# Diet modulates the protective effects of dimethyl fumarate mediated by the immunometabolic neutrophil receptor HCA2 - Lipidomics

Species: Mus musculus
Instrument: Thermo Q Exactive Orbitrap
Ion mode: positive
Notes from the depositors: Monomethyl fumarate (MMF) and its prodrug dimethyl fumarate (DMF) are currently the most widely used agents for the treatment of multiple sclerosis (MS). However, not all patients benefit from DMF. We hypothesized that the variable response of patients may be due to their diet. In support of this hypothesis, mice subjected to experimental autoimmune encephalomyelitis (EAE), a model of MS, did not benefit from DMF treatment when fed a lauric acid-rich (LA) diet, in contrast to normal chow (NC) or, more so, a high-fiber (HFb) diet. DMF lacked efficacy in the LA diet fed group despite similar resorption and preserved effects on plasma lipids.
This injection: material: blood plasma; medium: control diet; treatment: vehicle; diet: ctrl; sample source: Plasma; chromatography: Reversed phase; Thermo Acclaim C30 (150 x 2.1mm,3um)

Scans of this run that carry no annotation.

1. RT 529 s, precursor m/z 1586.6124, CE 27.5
146.982; 193,
198.090; 36,
313.275; 47,
599.505; 83,
621.487; 999,
622.491; 122,
745.481; 344,
746.483; 48,
804.554; 240,
805.557; 34

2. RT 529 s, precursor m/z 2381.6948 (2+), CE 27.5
599.508; 74,
621.487; 999,
622.491; 256,
647.507; 116,
745.481; 619,
746.488; 160,
771.494; 77,
804.555; 977,
805.559; 281,
828.547; 87

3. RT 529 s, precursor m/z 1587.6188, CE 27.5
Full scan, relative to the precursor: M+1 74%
146.982; 322,
184.074; 347,
313.275; 75,
599.505; 78,
621.487; 999,
622.491; 687,
745.480; 325,
746.484; 256,
804.553; 205,
805.558; 210

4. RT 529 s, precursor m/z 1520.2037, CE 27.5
184.074; 999,
185.078; 48

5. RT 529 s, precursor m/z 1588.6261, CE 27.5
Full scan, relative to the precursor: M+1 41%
125.000; 33,
146.982; 58,
184.074; 999,
621.488; 122,
622.491; 130,
623.494; 54,
745.481; 40,
746.482; 49,
805.557; 35,
806.569; 36

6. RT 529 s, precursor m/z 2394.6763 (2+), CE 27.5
621.489; 840,
622.493; 312,
647.505; 170,
745.483; 579,
746.487; 179,
804.553; 999,
805.556; 247,
830.576; 123,
1845.616; 143,
2450.984; 121

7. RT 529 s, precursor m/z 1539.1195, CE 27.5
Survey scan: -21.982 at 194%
125.001; 49,
160.689; 33,
184.074; 999,
411.721; 37,
519.399; 37,
553.129; 37,
623.657; 42,
756.257; 46,
1387.353; 45

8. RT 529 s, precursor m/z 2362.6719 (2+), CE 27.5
621.489; 846,
622.493; 467,
745.478; 579,
746.478; 439,
782.572; 549,
783.575; 493,
804.555; 999,
805.555; 737,
806.564; 232,
1600.790; 214

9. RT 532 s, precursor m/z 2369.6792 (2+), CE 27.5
599.506; 69,
621.487; 999,
622.491; 353,
745.481; 635,
746.485; 266,
804.554; 970,
805.558; 455,
806.561; 73,
1586.116; 65,
1587.122; 72

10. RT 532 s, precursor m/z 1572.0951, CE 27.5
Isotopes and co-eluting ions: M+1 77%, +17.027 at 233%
125.000; 30,
184.074; 999

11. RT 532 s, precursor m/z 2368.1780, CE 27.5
184.074; 593,
198.089; 105,
313.274; 52,
599.511; 79,
621.487; 999,
622.494; 137,
745.480; 544,
746.488; 52,
804.553; 458,
805.560; 100

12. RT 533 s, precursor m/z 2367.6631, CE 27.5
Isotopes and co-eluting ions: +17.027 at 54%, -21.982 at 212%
184.074; 999,
198.090; 107,
526.332; 105,
599.504; 77,
621.487; 876,
622.493; 91,
745.483; 413,
804.555; 420,
805.561; 79,
2318.145; 57

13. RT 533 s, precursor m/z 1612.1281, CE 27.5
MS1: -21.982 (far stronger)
146.982; 281,
184.074; 106,
599.505; 90,
621.487; 999,
625.518; 66,
647.503; 793,
745.481; 350,
771.493; 352,
804.549; 266,
830.562; 242

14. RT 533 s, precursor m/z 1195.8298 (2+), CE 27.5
313.273; 44,
489.243; 42,
599.509; 109,
621.487; 999,
622.488; 242,
745.480; 421,
746.484; 119,
804.553; 360,
805.557; 145,
2128.555; 37

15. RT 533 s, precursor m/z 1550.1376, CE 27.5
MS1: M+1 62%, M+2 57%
125.000; 36,
184.074; 999,
185.076; 36

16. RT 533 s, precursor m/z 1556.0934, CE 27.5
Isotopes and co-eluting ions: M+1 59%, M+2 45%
184.074; 999

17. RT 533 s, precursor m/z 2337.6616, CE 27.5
184.074; 999,
198.090; 49,
580.574; 42,
621.489; 124,
622.491; 53,
745.474; 74,
782.576; 89,
804.560; 58,
1667.635; 45

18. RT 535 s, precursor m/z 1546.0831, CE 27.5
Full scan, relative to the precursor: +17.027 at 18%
184.074; 999,
621.488; 118,
745.481; 45,
782.573; 47

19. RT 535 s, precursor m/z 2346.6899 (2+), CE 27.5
621.490; 200,
622.496; 102,
745.475; 99,
782.574; 999,
783.579; 207,
804.556; 234,
805.563; 149,
1564.130; 165,
1565.132; 119,
2914.498; 76

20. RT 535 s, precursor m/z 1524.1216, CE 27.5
125.000; 32,
184.074; 999,
185.078; 56

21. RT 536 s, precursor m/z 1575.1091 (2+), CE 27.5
508.078; 126,
621.487; 999,
745.480; 509,
782.574; 312,
783.585; 193,
785.579; 124,
804.554; 667,
805.554; 151,
1596.310; 171,
2725.924; 118

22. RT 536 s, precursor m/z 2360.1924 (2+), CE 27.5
621.486; 585,
622.492; 316,
745.482; 495,
746.489; 308,
782.571; 999,
783.575; 316,
804.550; 634,
805.557; 383,
808.589; 236,
1564.148; 240

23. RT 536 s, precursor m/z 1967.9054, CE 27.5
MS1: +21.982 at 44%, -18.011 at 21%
146.982; 55,
184.074; 999,
185.077; 40,
198.089; 52,
621.486; 239,
622.491; 116,
745.480; 93,
782.568; 65,
804.553; 96,
805.561; 41

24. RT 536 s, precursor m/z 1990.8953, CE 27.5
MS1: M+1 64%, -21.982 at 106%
146.982; 202,
184.074; 129,
198.090; 102,
621.487; 999,
622.490; 245,
647.503; 222,
745.481; 388,
746.484; 113,
804.554; 340,
805.556; 121

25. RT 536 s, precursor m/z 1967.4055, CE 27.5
146.982; 95,
184.074; 999,
185.077; 56,
198.089; 68,
621.488; 380,
622.490; 190,
745.479; 157,
746.478; 92,
804.550; 160,
805.562; 55

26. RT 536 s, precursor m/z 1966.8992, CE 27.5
146.982; 121,
184.074; 999,
198.090; 60,
621.488; 525,
622.487; 148,
745.481; 189,
746.484; 106,
782.573; 51,
804.560; 192,
805.557; 83

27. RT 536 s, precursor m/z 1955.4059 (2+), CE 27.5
621.490; 437,
622.492; 176,
745.484; 353,
782.574; 999,
783.577; 205,
804.568; 245,
1075.441; 127,
1142.927; 141,
1196.649; 132,
1265.512; 169

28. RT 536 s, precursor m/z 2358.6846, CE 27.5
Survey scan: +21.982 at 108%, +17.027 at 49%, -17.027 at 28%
184.074; 999,
198.090; 44,
599.511; 45,
621.485; 314,
622.485; 164,
623.501; 67,
745.482; 164,
746.478; 99,
804.558; 169,
805.562; 46

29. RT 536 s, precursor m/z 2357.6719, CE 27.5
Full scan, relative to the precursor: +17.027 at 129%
184.074; 999,
198.089; 105,
599.503; 70,
621.490; 417,
622.487; 207,
745.478; 264,
746.483; 81,
783.566; 65,
804.554; 276,
805.556; 137

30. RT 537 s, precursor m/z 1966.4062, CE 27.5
146.981; 191,
184.074; 999,
198.090; 79,
621.487; 776,
622.489; 266,
745.480; 291,
746.489; 86,
782.566; 82,
804.556; 249,
805.557; 135

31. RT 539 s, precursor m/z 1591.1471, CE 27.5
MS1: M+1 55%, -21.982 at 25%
184.074; 999,
185.078; 51

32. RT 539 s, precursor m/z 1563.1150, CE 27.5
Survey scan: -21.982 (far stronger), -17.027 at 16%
146.982; 805,
184.074; 999,
597.487; 759,
598.491; 412,
621.487; 903,
622.492; 573,
721.482; 385,
745.482; 366,
746.476; 294,
780.557; 378

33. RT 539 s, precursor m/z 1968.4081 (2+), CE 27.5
597.488; 797,
598.490; 331,
621.489; 347,
647.504; 583,
721.477; 524,
780.555; 999,
781.559; 439,
804.557; 300,
830.572; 460,
831.577; 300

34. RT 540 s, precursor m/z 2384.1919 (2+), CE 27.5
597.486; 548,
621.482; 479,
647.507; 878,
771.497; 781,
780.557; 654,
804.560; 618,
830.573; 999,
831.573; 366,
855.981; 383,
3876.565; 476

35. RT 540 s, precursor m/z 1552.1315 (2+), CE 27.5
575.504; 180,
597.487; 743,
598.490; 309,
621.487; 388,
721.483; 697,
722.487; 249,
758.576; 340,
780.555; 999,
781.560; 308,
804.552; 217

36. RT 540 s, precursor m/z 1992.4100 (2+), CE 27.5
341.453; 400,
381.725; 501,
494.370; 602,
597.485; 999,
944.060; 791,
1100.182; 608,
1800.478; 783,
3202.544; 821

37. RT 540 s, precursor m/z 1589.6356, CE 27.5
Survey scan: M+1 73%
125.000; 34,
146.982; 94,
184.074; 999,
597.491; 86,
598.496; 52,
647.505; 133,
648.510; 78,
771.498; 57,
772.506; 44,
781.557; 37

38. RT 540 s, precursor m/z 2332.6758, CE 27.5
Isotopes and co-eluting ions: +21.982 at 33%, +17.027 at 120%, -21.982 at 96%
184.074; 999,
198.090; 98,
502.334; 79,
575.504; 110,
597.491; 321,
621.488; 118,
721.479; 195,
780.560; 263,
804.560; 116,
1723.655; 79

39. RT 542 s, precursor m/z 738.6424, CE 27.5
86.097; 32,
91.953; 116,
184.074; 999

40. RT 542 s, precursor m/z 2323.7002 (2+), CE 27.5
597.487; 617,
598.491; 337,
647.502; 181,
721.478; 584,
722.485; 373,
758.571; 362,
780.553; 999,
781.558; 584,
782.562; 207,
830.573; 163

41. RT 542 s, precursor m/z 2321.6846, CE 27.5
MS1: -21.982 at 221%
184.074; 862,
198.091; 213,
575.506; 243,
597.487; 999,
598.491; 335,
647.503; 269,
721.482; 723,
722.490; 204,
780.554; 779,
781.553; 310

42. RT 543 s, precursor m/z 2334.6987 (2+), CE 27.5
597.488; 465,
598.491; 208,
621.486; 163,
721.482; 584,
722.484; 266,
780.554; 999,
781.553; 381,
804.556; 216,
1458.079; 166,
2078.317; 166

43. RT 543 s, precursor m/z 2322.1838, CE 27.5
184.074; 796,
198.090; 182,
575.507; 304,
597.487; 999,
598.489; 400,
647.505; 282,
721.480; 627,
722.489; 237,
780.555; 723,
781.555; 297

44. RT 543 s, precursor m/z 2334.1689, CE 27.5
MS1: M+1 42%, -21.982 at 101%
184.074; 999,
575.505; 219,
597.485; 869,
621.492; 260,
647.510; 288,
721.480; 550,
780.562; 719,
781.563; 221,
1300.592; 227,
2282.551; 229

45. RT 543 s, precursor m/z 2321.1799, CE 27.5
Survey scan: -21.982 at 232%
184.074; 973,
198.090; 167,
575.505; 222,
597.488; 999,
598.494; 199,
621.485; 154,
721.485; 634,
722.484; 131,
780.555; 789,
781.562; 218

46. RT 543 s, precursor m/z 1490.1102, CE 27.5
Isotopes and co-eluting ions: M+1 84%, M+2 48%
184.074; 999

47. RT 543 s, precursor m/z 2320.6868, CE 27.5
184.074; 999,
198.090; 166,
507.738; 167,
575.507; 113,
597.489; 562,
621.483; 150,
721.481; 299,
745.477; 144,
780.550; 425,
804.550; 116

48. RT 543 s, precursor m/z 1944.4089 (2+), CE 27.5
597.487; 687,
598.489; 421,
647.506; 225,
648.508; 182,
721.480; 677,
722.480; 361,
780.556; 999,
781.552; 653,
782.560; 185,
830.568; 177

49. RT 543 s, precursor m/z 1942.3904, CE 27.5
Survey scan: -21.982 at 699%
146.982; 463,
184.074; 959,
198.089; 191,
575.505; 215,
597.488; 999,
598.495; 213,
647.506; 411,
721.474; 742,
722.491; 188,
780.552; 643

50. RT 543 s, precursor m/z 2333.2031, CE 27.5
184.074; 999,
198.090; 167,
445.859; 196,
467.236; 196,
597.490; 370,
705.423; 177,
721.483; 234,
772.427; 179,
976.132; 200,
1381.863; 269

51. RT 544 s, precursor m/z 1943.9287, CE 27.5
146.982; 388,
184.074; 999,
575.511; 218,
597.487; 630,
598.491; 320,
647.508; 196,
721.480; 347,
722.487; 207,
780.552; 453,
781.558; 234

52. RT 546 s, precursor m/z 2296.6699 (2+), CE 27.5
575.506; 116,
597.487; 587,
598.491; 97,
721.481; 587,
722.483; 108,
772.589; 44,
780.554; 999,
781.556; 210,
1538.128; 91,
1539.126; 38

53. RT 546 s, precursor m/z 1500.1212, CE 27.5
121.460; 30,
183.483; 33,
184.074; 999,
340.840; 43,
341.890; 32,
720.975; 37

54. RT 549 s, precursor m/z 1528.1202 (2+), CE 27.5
478.330; 266,
502.331; 628,
575.505; 250,
597.488; 746,
598.493; 283,
721.480; 568,
722.482; 236,
758.573; 395,
780.553; 999,
781.555; 403

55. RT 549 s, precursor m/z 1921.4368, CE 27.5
146.982; 52,
184.074; 999,
185.078; 53,
198.090; 47,
597.487; 82,
598.493; 61,
721.484; 37,
758.570; 41,
780.550; 56,
781.558; 36

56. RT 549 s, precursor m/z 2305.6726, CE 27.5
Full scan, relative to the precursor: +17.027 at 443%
184.074; 999,
198.090; 187,
502.332; 192,
597.490; 513,
598.492; 223,
721.484; 377,
722.480; 148,
737.461; 143,
780.562; 473,
781.558; 170

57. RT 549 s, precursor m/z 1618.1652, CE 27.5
184.074; 999,
577.038; 32

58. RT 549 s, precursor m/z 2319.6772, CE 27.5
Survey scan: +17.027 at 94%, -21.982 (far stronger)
184.074; 974,
198.090; 531,
478.332; 450,
502.333; 999,
575.501; 400,
780.548; 308,
796.523; 388,
822.525; 313,
1314.583; 318,
1651.823; 308

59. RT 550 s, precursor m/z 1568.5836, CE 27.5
184.074; 999,
185.077; 38,
784.588; 32

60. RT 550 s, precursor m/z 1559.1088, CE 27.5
125.000; 54,
184.074; 999,
185.077; 68,
198.089; 211,
382.876; 67,
478.332; 118,
502.329; 293,
503.336; 132,
575.506; 105,
748.890; 68
